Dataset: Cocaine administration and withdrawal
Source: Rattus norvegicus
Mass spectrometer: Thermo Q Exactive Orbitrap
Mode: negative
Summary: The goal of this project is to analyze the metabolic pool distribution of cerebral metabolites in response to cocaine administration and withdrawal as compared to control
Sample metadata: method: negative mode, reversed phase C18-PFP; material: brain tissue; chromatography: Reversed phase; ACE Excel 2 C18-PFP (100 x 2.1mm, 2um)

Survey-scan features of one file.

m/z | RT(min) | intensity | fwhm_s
601.2 | 0.80 | 3.0e4 | 4
335.2 | 0.80 | 2.5e4 | 2
485.0 | 0.80 | 2.2e4 | 5
839.2 | 0.80 | 1.6e4 | 2
342.0 | 0.80 | 1.6e4 | 2
216.2 | 0.80 | 9.9e3 | 3
281.0 | 0.80 | 9.8e3 | 2
539.1 | 0.80 | 7.5e3 | 2
563.1 | 0.80 | 6.6e3 | 3
423.1 | 0.80 | 5.3e3 | 2
256.2 | 0.81 | 2.7e4 | 2
892.9 | 0.81 | 2.1e4 | 2
181.0 | 0.81 | 1.1e4 | 2
760.5 | 0.81 | 8.5e3 | 2
323.2 | 0.81 | 8.0e3 | 2
86.1 | 0.81 | 7.1e3 | 2
85.0 | 0.81 | 6.5e3 | 3
846.1 | 0.81 | 5.7e3 | 3
541.2 | 0.81 | 5.5e3 | 2
564.8 | 0.81 | 5.4e3 | 3
321.1 | 0.82 | 1.3e4 | 2
194.1 | 0.82 | 8.9e3 | 4
525.1 | 0.82 | 6.9e3 | 3
718.8 | 0.82 | 5.7e3 | 4
292.2 | 0.83 | 1.4e4 | 2
700.3 | 0.83 | 5.9e3 | 2
196.1 | 0.83 | 1.3e4 | 2
325.2 | 0.83 | 8.9e3 | 2
334.2 | 0.83 | 6.4e3 | 2
288.2 | 0.83 | 5.4e3 | 3
266.1 | 0.84 | 1.7e4 | 2
647.0 | 0.84 | 1.2e4 | 2
236.1 | 0.84 | 9.8e3 | 2
125.0 | 0.84 | 6.3e3 | 3
222.0 | 0.85 | 3.4e4 | 2
215.2 | 0.85 | 1.1e4 | 2
206.1 | 0.85 | 8.3e3 | 2
781.9 | 0.85 | 6.8e3 | 2
409.1 | 0.85 | 5.8e3 | 2
970.1 | 0.85 | 5.5e3 | 2
